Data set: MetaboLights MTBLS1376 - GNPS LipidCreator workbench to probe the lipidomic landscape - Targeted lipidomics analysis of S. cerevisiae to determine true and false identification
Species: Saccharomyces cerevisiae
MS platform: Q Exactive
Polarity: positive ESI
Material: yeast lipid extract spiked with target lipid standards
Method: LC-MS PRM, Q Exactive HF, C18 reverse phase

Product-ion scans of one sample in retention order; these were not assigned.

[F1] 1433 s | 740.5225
+ [up to 10%]: m/z 56.055 68.051 88.119 109.042 178.106 207.156 211.914 238.267 264.211 280.884 365.729 437.874 551.504 590.752
+++ [30 to 70%]: m/z 211.958 467.409
++++ [over 70%]: m/z 211.945

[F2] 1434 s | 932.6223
+ [up to 10%]: m/z 95.086 111.117 230.996 265.253 440.091 493.426 519.440 549.487 603.532 689.642 712.973 715.660
++ [10 to 30%]: m/z 521.457 575.503 577.519 605.550 631.564 659.596 687.628
+++ [30 to 70%]: m/z 547.472 633.581
++++ [over 70%]: m/z 661.612

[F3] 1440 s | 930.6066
+ [up to 10%]: m/z 77.884 122.878 133.025 211.891 236.994 620.290 621.066 880.051
++ [10 to 30%]: m/z 211.957 211.967
+++ [30 to 70%]: m/z 211.902 211.929 211.939 211.948
++++ [over 70%]: m/z 211.918

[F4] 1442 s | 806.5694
+ [up to 10%]: m/z 65.888 112.150 113.139 133.146 178.142 210.136 211.891 410.938 572.418 625.494 677.964 765.172
++ [10 to 30%]: m/z 211.901 211.928 211.939 211.948 211.957 211.966
++++ [over 70%]: m/z 211.916

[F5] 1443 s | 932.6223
+ [up to 10%]: m/z 123.117 237.221 265.252 311.259 521.455 577.519 603.535 605.549 631.563 635.596 659.595 689.643 713.181
++ [10 to 30%]: m/z 519.441
+++ [30 to 70%]: m/z 547.472 575.503 633.581
++++ [over 70%]: m/z 661.612

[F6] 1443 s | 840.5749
+ [up to 10%]: m/z 132.946 176.010 182.922 211.884 433.394 447.691 473.773 505.179 546.785 603.933 641.231 662.747 776.263 787.734 802.315
++ [10 to 30%]: m/z 211.923 211.934 211.963
+++ [30 to 70%]: m/z 211.944 211.953
++++ [over 70%]: m/z 211.909

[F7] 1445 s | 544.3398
+ [up to 10%]: m/z 75.901 76.084 104.087 445.832
++ [10 to 30%]: m/z 211.761
++++ [over 70%]: m/z 211.773

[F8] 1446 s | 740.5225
+ [up to 10%]: m/z 54.987 94.918 181.100 211.879 211.967 453.669 617.229
++ [10 to 30%]: m/z 211.957
+++ [30 to 70%]: m/z 211.918 211.929 211.939 211.948 467.409
++++ [over 70%]: m/z 211.903

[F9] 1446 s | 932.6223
+ [up to 10%]: m/z 73.905 135.927 279.019 521.457 549.488 583.083 602.639 603.535 605.552 631.563 633.816 661.551 689.645 712.950 825.619
++ [10 to 30%]: m/z 519.441 577.519 659.595
+++ [30 to 70%]: m/z 547.471 575.504 633.582
++++ [over 70%]: m/z 661.612

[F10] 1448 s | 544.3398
+ [up to 10%]: m/z 64.996 330.803 343.675 489.492
+++ [30 to 70%]: m/z 211.778
++++ [over 70%]: m/z 211.765

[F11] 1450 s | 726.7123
+ [up to 10%]: m/z 76.874 77.975 88.076 135.145 139.971 211.886 439.691 680.719 699.280
++ [10 to 30%]: m/z 211.896 211.924 211.935 211.953 211.963
+++ [30 to 70%]: m/z 211.945
++++ [over 70%]: m/z 211.911

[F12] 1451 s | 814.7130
++ [10 to 30%]: m/z 211.754 224.146 539.893 675.823 743.820 770.986 801.386
+++ [30 to 70%]: m/z 80.953
++++ [over 70%]: m/z 184.074

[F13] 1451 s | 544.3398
+ [up to 10%]: m/z 53.044 100.096 231.210 255.743 283.321 304.299
++++ [over 70%]: m/z 211.763 211.775

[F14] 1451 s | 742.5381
+ [up to 10%]: m/z 70.023 110.117 121.840 184.975 231.217 268.783 422.828 494.509 528.777 600.914 723.708
++ [10 to 30%]: m/z 211.966 546.789
+++ [30 to 70%]: m/z 211.925 211.937 211.947 211.956
++++ [over 70%]: m/z 211.910

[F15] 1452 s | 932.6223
+ [up to 10%]: m/z 76.997 91.001 273.199 412.833 444.857 485.979 547.476 601.630 633.581
++ [10 to 30%]: m/z 211.924 211.965 661.613
+++ [30 to 70%]: m/z 211.936 211.945 211.955
++++ [over 70%]: m/z 211.910

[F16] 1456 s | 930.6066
+ [up to 10%]: m/z 65.882 86.959 132.039 192.903 821.211
+++ [30 to 70%]: m/z 211.902 211.947
++++ [over 70%]: m/z 211.917

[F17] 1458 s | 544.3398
+ [up to 10%]: m/z 108.086 139.048 302.193 427.709 469.486
++++ [over 70%]: m/z 211.764 211.777

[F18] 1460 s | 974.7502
+ [up to 10%]: m/z 237.221 265.252 561.488 577.519 689.643 711.670 717.677
++ [10 to 30%]: m/z 547.472
+++ [30 to 70%]: m/z 575.503 675.628
++++ [over 70%]: m/z 703.659

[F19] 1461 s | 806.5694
+ [up to 10%]: m/z 77.992 80.094 154.121 178.853 197.951 201.128 223.112 223.870 239.120 307.134 378.303 397.972 432.680 477.650 622.609
+++ [30 to 70%]: m/z 211.906 211.929 211.956
++++ [over 70%]: m/z 211.944

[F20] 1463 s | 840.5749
+ [up to 10%]: m/z 72.996 84.967 174.162 181.860 204.809 207.994 211.988 217.891 361.766 487.476 511.555 606.594 723.887
+++ [30 to 70%]: m/z 211.905 211.926
++++ [over 70%]: m/z 211.944 211.955

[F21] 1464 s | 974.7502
+ [up to 10%]: m/z 211.908 211.928 211.937 211.948 237.221 265.253 561.488 689.644 701.642 717.676
+++ [30 to 70%]: m/z 547.472 575.503 675.628
++++ [over 70%]: m/z 703.659

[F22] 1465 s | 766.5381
+ [up to 10%]: m/z 67.096 70.089 127.031 150.986 188.832 221.017 223.179 274.808 275.860 281.836 495.438
++++ [over 70%]: m/z 211.942 211.955

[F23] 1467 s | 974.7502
+ [up to 10%]: m/z 67.884 95.086 237.221 554.768 561.488 689.642 701.647 712.670 712.729 717.676
++ [10 to 30%]: m/z 547.471
+++ [30 to 70%]: m/z 575.503 675.628
++++ [over 70%]: m/z 703.659

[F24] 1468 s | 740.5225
+ [up to 10%]: m/z 73.979 109.995 245.310 487.228
++ [10 to 30%]: m/z 467.409
+++ [30 to 70%]: m/z 211.938
++++ [over 70%]: m/z 211.951

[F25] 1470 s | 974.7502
+ [up to 10%]: m/z 73.069 102.134 135.911 136.024 174.822 212.159 237.221 243.007 296.068 320.364 329.396 393.288 405.848 407.689 430.914 522.579 561.486
++ [10 to 30%]: m/z 712.348
+++ [30 to 70%]: m/z 547.473 575.504 675.627
++++ [over 70%]: m/z 703.660

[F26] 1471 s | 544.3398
+ [up to 10%]: m/z 63.046 64.025 165.087 175.165 219.156 288.873 332.039 504.555 512.570
++ [10 to 30%]: m/z 211.894
+++ [30 to 70%]: m/z 211.932 211.943 211.952 211.962
++++ [over 70%]: m/z 211.903 211.920

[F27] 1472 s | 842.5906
+ [up to 10%]: m/z 77.003 80.043 211.971 254.000 271.878 311.760 388.919 437.234 494.323 506.157 637.752 763.398
++ [10 to 30%]: m/z 211.961
+++ [30 to 70%]: m/z 211.922 211.933 211.943 211.952
++++ [over 70%]: m/z 211.907

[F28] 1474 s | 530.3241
+ [up to 10%]: m/z 82.103 89.060 165.091 177.113 184.933 205.108 211.975 226.863 291.232 297.047 313.274 516.845
++ [10 to 30%]: m/z 133.086 211.926 211.937 211.956 211.965 485.347 495.442
+++ [30 to 70%]: m/z 211.947 359.207
++++ [over 70%]: m/z 211.912

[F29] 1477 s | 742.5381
+ [up to 10%]: m/z 77.989 124.092 160.816 211.887 211.977 546.787
++ [10 to 30%]: m/z 211.965
+++ [30 to 70%]: m/z 211.900 211.932 211.944 211.954
++++ [over 70%]: m/z 211.918

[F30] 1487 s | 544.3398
+ [up to 10%]: m/z 60.994 217.812 421.397 426.824
++ [10 to 30%]: m/z 211.780
++++ [over 70%]: m/z 211.767

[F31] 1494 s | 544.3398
+ [up to 10%]: m/z 52.943 77.954 125.878 127.870 247.135 264.785
+++ [30 to 70%]: m/z 211.763
++++ [over 70%]: m/z 211.775

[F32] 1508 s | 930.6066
+ [up to 10%]: m/z 141.823 211.980 212.030 260.778 483.816 532.798 684.154 711.991 906.578
++ [10 to 30%]: m/z 211.966
+++ [30 to 70%]: m/z 211.925 211.938 211.947 211.957
++++ [over 70%]: m/z 211.909

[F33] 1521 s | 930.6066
+ [up to 10%]: m/z 78.107 89.127 226.218 385.092 426.836 594.917 625.648 702.707 770.691 856.971
+++ [30 to 70%]: m/z 211.956
++++ [over 70%]: m/z 211.944

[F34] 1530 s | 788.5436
+ [up to 10%]: m/z 74.942 96.911 98.984 126.871 130.168 166.939 167.878 332.678 725.766
++ [10 to 30%]: m/z 516.819 628.748
++++ [over 70%]: m/z 211.950

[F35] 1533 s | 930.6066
+ [up to 10%]: m/z 123.145 153.106 185.240 208.805 217.235 219.933 242.982 253.979 277.924 486.445 622.440 680.740 770.689 866.051
+++ [30 to 70%]: m/z 211.943
++++ [over 70%]: m/z 211.955

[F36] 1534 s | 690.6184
+ [up to 10%]: m/z 50.032 61.939 92.068 138.010 150.951 249.134 249.927 536.534 564.316 622.783 623.426 664.435
++++ [over 70%]: m/z 211.950

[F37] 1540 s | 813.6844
+ [up to 10%]: m/z 128.828 139.897 141.036 221.241 314.178 635.344
++ [10 to 30%]: m/z 184.073
+++ [30 to 70%]: m/z 211.958
++++ [over 70%]: m/z 211.945

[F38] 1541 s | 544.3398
+ [up to 10%]: m/z 89.030 147.999 174.818 204.832 219.169 250.096 473.116
++++ [over 70%]: m/z 211.766 211.779

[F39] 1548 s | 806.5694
+ [up to 10%]: m/z 57.081 63.082 117.914 140.149 182.899 288.704 307.313 309.250 318.656 475.303 524.964 749.938
++ [10 to 30%]: m/z 211.941
++++ [over 70%]: m/z 211.953

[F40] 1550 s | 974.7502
+ [up to 10%]: m/z 72.019 76.908 93.014 97.964 222.811 483.823 512.689 566.886 617.133 780.727 790.807 880.219
++ [10 to 30%]: m/z 226.952 498.900 712.720
+++ [30 to 70%]: m/z 362.926
++++ [over 70%]: m/z 430.914

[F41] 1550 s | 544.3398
+ [up to 10%]: m/z 59.981 74.040 74.094 177.902 257.017 330.663 355.917 360.067 373.229 416.505
+++ [30 to 70%]: m/z 211.780
++++ [over 70%]: m/z 211.767

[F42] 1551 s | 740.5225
+ [up to 10%]: m/z 53.037 66.056 73.024 78.081 164.108 233.059 342.874 406.501 459.922 505.009 571.472
++ [10 to 30%]: m/z 211.942
++++ [over 70%]: m/z 211.954

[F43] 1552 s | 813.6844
+ [up to 10%]: m/z 75.893 344.364 431.519 520.801 542.842 584.673
+++ [30 to 70%]: m/z 184.073 211.942
++++ [over 70%]: m/z 211.955

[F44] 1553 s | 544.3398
+ [up to 10%]: m/z 63.968 73.906 138.872 235.964 271.134 434.017 449.456 465.479 507.824
++ [10 to 30%]: m/z 211.781
++++ [over 70%]: m/z 211.768

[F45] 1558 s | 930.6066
+ [up to 10%]: m/z 78.981 204.181 213.762 286.847 600.235 616.639 688.140 704.128
++ [10 to 30%]: m/z 680.741 770.688
+++ [30 to 70%]: m/z 211.959
++++ [over 70%]: m/z 211.946

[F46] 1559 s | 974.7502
+ [up to 10%]: m/z 249.833 332.978 362.904 380.362 384.854 392.195 453.146
++ [10 to 30%]: m/z 226.952 566.885 712.331
+++ [30 to 70%]: m/z 362.926 498.901
++++ [over 70%]: m/z 430.913

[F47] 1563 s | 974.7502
+ [up to 10%]: m/z 77.111 86.881 118.116 120.150 245.233 337.412 407.335 900.442
++ [10 to 30%]: m/z 226.951 498.901 566.890 712.721
+++ [30 to 70%]: m/z 362.927
++++ [over 70%]: m/z 430.914

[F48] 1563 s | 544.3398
+ [up to 10%]: m/z 122.050 182.800 201.178 202.783 497.879
+++ [30 to 70%]: m/z 211.764
++++ [over 70%]: m/z 211.777

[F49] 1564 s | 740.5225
+ [up to 10%]: m/z 107.044 142.818 293.999 344.855 406.974 519.288
++ [10 to 30%]: m/z 211.941
++++ [over 70%]: m/z 211.953

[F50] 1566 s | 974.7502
+ [up to 10%]: m/z 139.891 566.887 705.024 725.458 793.541 834.590
++ [10 to 30%]: m/z 226.952 712.580
+++ [30 to 70%]: m/z 362.926 498.899
++++ [over 70%]: m/z 430.914

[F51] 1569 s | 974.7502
+ [up to 10%]: m/z 133.962 174.213 226.951 255.977 273.697 337.914 425.759 524.426 566.889 656.777 690.774 713.115 713.177 783.913
++ [10 to 30%]: m/z 498.901
+++ [30 to 70%]: m/z 362.927
++++ [over 70%]: m/z 430.913

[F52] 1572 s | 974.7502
+ [up to 10%]: m/z 163.033 176.856 190.225 217.093 290.269 466.918 545.984 675.043 712.651 856.700
++ [10 to 30%]: m/z 226.952 566.890
+++ [30 to 70%]: m/z 362.927 498.901
++++ [over 70%]: m/z 430.914

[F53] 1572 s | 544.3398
+ [up to 10%]: m/z 74.014 80.027 163.918 165.832 188.859 341.815
++ [10 to 30%]: m/z 211.783
++++ [over 70%]: m/z 211.770

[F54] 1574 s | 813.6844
+ [up to 10%]: m/z 69.923 90.977 158.964 185.006 222.070 226.952 279.922 316.146 324.937 393.006 455.463 801.487
++ [10 to 30%]: m/z 184.073
+++ [30 to 70%]: m/z 211.959
++++ [over 70%]: m/z 211.946

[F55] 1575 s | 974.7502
+ [up to 10%]: m/z 294.939 303.977 446.103 646.251 693.119 702.700 712.526 824.404 943.792
++ [10 to 30%]: m/z 226.951 498.902 566.888
+++ [30 to 70%]: m/z 362.926
++++ [over 70%]: m/z 430.913

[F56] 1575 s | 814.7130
++ [10 to 30%]: m/z 60.943 80.901 90.977 97.950 174.891 364.904 562.785 686.079
+++ [30 to 70%]: m/z 138.085 226.951 644.264
++++ [over 70%]: m/z 184.074

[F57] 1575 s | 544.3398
+ [up to 10%]: m/z 93.045 417.742 500.369 507.915
+++ [30 to 70%]: m/z 211.765
++++ [over 70%]: m/z 211.778

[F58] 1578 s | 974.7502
+ [up to 10%]: m/z 103.111 158.964 197.149 243.930 327.236 566.888 642.985 690.770 711.556 919.326 937.446
++ [10 to 30%]: m/z 226.951 498.900
+++ [30 to 70%]: m/z 362.925
++++ [over 70%]: m/z 430.913

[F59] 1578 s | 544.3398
+ [up to 10%]: m/z 59.978 67.920 203.838 343.714 483.561
+++ [30 to 70%]: m/z 211.781
++++ [over 70%]: m/z 211.768

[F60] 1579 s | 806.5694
+ [up to 10%]: m/z 60.974 63.091 121.103 183.207 206.099 306.019 322.826 339.762 390.302 420.461 500.585 517.052 628.089 633.875 634.562 661.268 671.778 724.168
+++ [30 to 70%]: m/z 211.945
++++ [over 70%]: m/z 211.958

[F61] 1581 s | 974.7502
+ [up to 10%]: m/z 72.918 77.085 82.001 91.871 93.979 132.062 158.964 270.129 317.177 325.959 344.337 357.059 590.781 683.245 712.716 712.777 897.222
++ [10 to 30%]: m/z 226.952 498.901 566.888
+++ [30 to 70%]: m/z 362.926
++++ [over 70%]: m/z 430.914

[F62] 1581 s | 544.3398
+ [up to 10%]: m/z 50.951 532.208
+++ [30 to 70%]: m/z 211.961
++++ [over 70%]: m/z 211.948

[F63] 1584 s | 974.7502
+ [up to 10%]: m/z 81.010 97.890 170.923 280.133 294.939 341.043 392.974 427.120 495.282 498.935 627.674 653.870 678.283 690.772 713.269 899.164 907.781
++ [10 to 30%]: m/z 226.951 566.889
+++ [30 to 70%]: m/z 362.926 498.902
++++ [over 70%]: m/z 430.913
